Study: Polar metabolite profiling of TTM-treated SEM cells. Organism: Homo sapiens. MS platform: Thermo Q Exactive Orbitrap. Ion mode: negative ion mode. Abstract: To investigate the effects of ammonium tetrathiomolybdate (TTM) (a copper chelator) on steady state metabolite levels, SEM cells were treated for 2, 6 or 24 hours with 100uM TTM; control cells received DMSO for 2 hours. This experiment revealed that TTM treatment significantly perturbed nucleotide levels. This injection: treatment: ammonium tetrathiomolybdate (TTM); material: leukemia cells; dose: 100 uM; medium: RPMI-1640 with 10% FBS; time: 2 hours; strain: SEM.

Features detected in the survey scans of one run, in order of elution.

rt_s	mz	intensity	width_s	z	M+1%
614	139.023	2.7e5	13	-	-
614	142.014	2.7e5	25	-	-
614	159.066	2.6e5	15	-	-
614	321.001	2.1e5	29	-	-
616	101.024	1.7e6	21	-	-
616	350.089	4.6e5	16	-	-
616	178.992	3.6e5	110	-	-
616	620.085	2.4e5	10	-	-
616	123.045	2.1e5	12	-	-
617	282.082	1.2e6	16	-	-
617	452.993	3.6e5	12	-	-
617	215.067	3.2e5	9	-	-
617	501.072	3.1e5	19	-	-
617	135.945	2.0e5	12	-	-
618	199.990	2.1e5	8	-	-
618	493.063	2.0e5	15	-	-
619	437.018	2.5e6	14	1	17
619	228.996	1.6e6	16	-	-
619	165.029	1.1e6	42	-	-
619	118.051	8.1e5	17	-	-
619	459.000	6.2e5	14	-	-
619	438.982	5.2e5	13	-	-
619	499.057	4.1e5	13	-	-
619	497.058	3.6e5	21	-	-
619	390.080	3.2e5	7	-	-
619	96.009	3.1e5	62	-	-
619	189.021	2.6e5	13	-	-
620	233.030	2.1e6	59	-	-
620	260.041	1.9e6	21	1	12
620	326.081	1.7e6	17	-	-
620	118.998	9.0e5	20	-	-
620	598.102	7.9e5	12	-	-
620	456.992	4.8e5	12	-	-
620	507.043	4.6e5	15	-	-
620	534.968	4.4e5	9	-	-
620	310.988	4.3e5	17	-	-
620	509.058	2.8e5	16	-	-
620	338.072	2.3e5	17	-	-
621	266.998	2.9e5	31	-	-
623	245.971	1.5e6	19	-	-
623	419.046	1.0e6	13	1	24
623	140.012	4.0e5	28	-	-
623	313.056	2.4e5	17	-	-
623	248.972	2.4e5	12	-	-
624	97.029	5.2e5	16	-	-
624	413.057	4.7e5	12	-	-
624	480.981	4.1e5	25	-	-
624	261.108	3.2e5	9	-	-
624	218.067	2.5e5	25	-	-
624	234.033	2.2e5	23	-	-
624	388.965	2.2e5	9	-	-
624	408.115	2.1e5	7	-	-
624	491.047	2.1e5	7	-	-
624	473.077	2.0e5	9	-	-
625	312.093	8.8e5	23	-	-
625	451.089	2.1e5	12	-	-
626	251.040	2.7e6	31	-	-
626	407.083	1.4e6	29	-	-
626	302.051	1.1e6	28	-	-
626	373.041	6.1e5	17	-	-
626	127.040	5.2e5	76	-	-
626	335.025	2.6e5	14	-	-
626	166.044	2.1e5	13	-	-
627	253.056	8.3e5	15	-	-
627	449.093	2.3e5	6	-	-
627	535.073	2.3e5	20	-	-
627	163.073	2.1e5	24	-	-
627	170.046	2.1e5	21	-	-
628	210.004	2.5e5	20	-	-
628	322.980	2.3e5	30	-	-
630	259.022	1.8e6	12	-	-
630	333.059	9.4e5	13	-	-
630	225.004	7.3e5	13	-	-
630	337.041	7.3e5	28	-	-
630	313.020	6.4e5	20	-	-
630	172.025	2.5e5	10	-	-
630	202.035	2.4e5	15	-	-
630	252.044	2.3e5	28	-	-
630	143.071	2.1e5	21	-	-
631	257.981	2.1e6	6	-	-
631	320.030	1.6e6	22	-	-
631	154.014	1.3e6	38	-	-
631	155.000	8.3e5	43	-	-
631	278.057	8.0e5	7	-	-
631	337.058	4.5e5	21	-	-
631	204.999	3.5e5	20	-	-
631	110.991	3.0e5	27	-	-
631	123.902	2.9e5	20	-	-
631	116.983	2.5e5	16	-	-
631	349.057	2.4e5	10	-	-
631	428.989	2.0e5	5	-	-
632	407.008	8.9e5	10	-	-
633	385.026	2.2e6	16	1	14
633	131.035	1.3e6	16	-	-
633	198.986	6.6e5	19	-	-
633	280.977	4.6e5	17	-	-
633	163.019	4.4e5	25	-	-
633	420.059	2.9e5	12	-	-
633	426.954	2.6e5	42	-	-
633	408.086	2.5e5	19	-	-
634	376.997	1.2e6	12	-	-
634	194.038	5.9e5	14	-	-
634	538.081	4.1e5	12	-	-
634	448.073	3.1e5	25	-	-
634	350.053	2.9e5	19	-	-
634	331.030	2.5e5	13	-	-
635	145.014	1.5e6	10	-	-
635	248.041	6.4e5	38	-	-
635	336.093	3.4e5	50	-	-
635	374.072	2.5e5	14	-	-
635	361.021	2.3e5	9	-	-
636	247.026	2.5e6	13	-	-
636	291.016	2.3e6	15	-	-
636	275.021	2.3e6	7	-	-
636	305.032	2.1e6	12	-	-
636	396.971	1.7e6	16	1	12
636	335.042	1.5e6	22	-	-
636	219.031	1.4e6	14	-	-
636	71.014	8.5e5	15	-	-
636	274.025	7.7e5	8	-	-
636	445.053	7.3e5	13	-	-
636	352.981	6.4e5	12	-	-
636	246.030	6.0e5	10	-	-
636	127.003	5.2e5	17	-	-
636	304.036	5.1e5	14	-	-
636	189.004	4.0e5	15	-	-
636	428.028	3.7e5	17	-	-
636	306.046	3.5e5	19	-	-
636	237.999	3.2e5	12	-	-
636	288.917	3.0e5	39	-	-
636	347.002	2.6e5	6	-	-
636	151.040	2.5e5	24	-	-
636	430.043	2.3e5	12	-	-
636	208.993	2.3e5	8	-	-
636	90.752	2.0e5	7	-	-
638	200.056	2.4e5	13	-	-
639	86.025	7.5e5	16	-	-
639	377.052	4.1e5	13	-	-
639	158.009	3.3e5	15	-	-
639	366.104	2.9e5	51	-	-
639	176.020	2.8e5	19	-	-
639	139.003	2.6e5	23	-	-
640	426.021	3.0e6	17	1	12
640	237.025	2.0e6	17	-	-
640	290.020	5.3e5	14	-	-
640	307.030	3.8e5	38	-	-
640	449.093	3.2e5	14	-	-
640	705.978	3.1e5	12	-	-
640	163.113	3.0e5	39	-	-
641	527.955	2.0e6	15	1	31
641	414.051	1.9e6	13	1	20
641	378.048	1.5e6	10	1	19
641	263.475	1.4e6	14	-	-
641	365.053	9.2e5	13	-	-
641	168.990	4.6e5	15	-	-
641	351.026	3.8e5	14	-	-
641	449.037	2.8e5	44	-	-
641	239.019	2.7e5	14	-	-
641	436.054	2.5e5	9	-	-
641	364.057	2.4e5	9	-	-
641	224.020	2.1e5	19	-	-
642	421.042	2.0e6	12	-	-
642	161.045	1.4e6	16	-	-
642	350.072	1.2e6	19	-	-
642	507.043	1.2e6	9	-	-
642	289.033	9.2e5	15	-	-
642	408.059	7.6e5	13	-	-
642	444.062	6.7e5	13	-	-
642	579.064	5.3e5	13	-	-
642	348.037	3.5e5	8	-	-
642	453.088	2.9e5	21	-	-
642	432.046	2.8e5	14	-	-
642	73.029	2.5e5	24	-	-
642	447.077	2.3e5	32	-	-
643	134.046	2.7e6	13	-	-
643	392.027	2.7e6	7	-	-
643	206.030	2.3e6	10	-	-
643	403.032	1.4e6	9	-	-
643	219.014	1.2e6	15	-	-
643	391.031	1.0e6	8	-	-
643	451.052	9.2e5	32	-	-
643	402.036	4.0e5	6	-	-
643	407.063	3.3e5	19	-	-
643	433.061	3.0e5	17	-	-
643	461.037	2.5e5	20	-	-
643	380.063	2.3e5	9	-	-
645	315.035	3.7e6	13	1	14
645	414.067	2.5e6	21	-	-
645	99.009	2.0e6	16	-	-
645	226.035	1.5e6	12	-	-
645	201.040	1.3e6	10	-	-
645	162.041	6.0e5	12	-	-
645	335.006	5.6e5	7	-	-
645	384.040	3.3e5	14	-	-
645	382.992	3.2e5	10	-	-
645	346.056	3.0e5	35	-	-
645	389.053	2.7e5	7	-	-
645	391.052	2.2e5	8	-	-
646	146.009	1.9e6	10	-	-
646	74.025	1.1e6	13	-	-
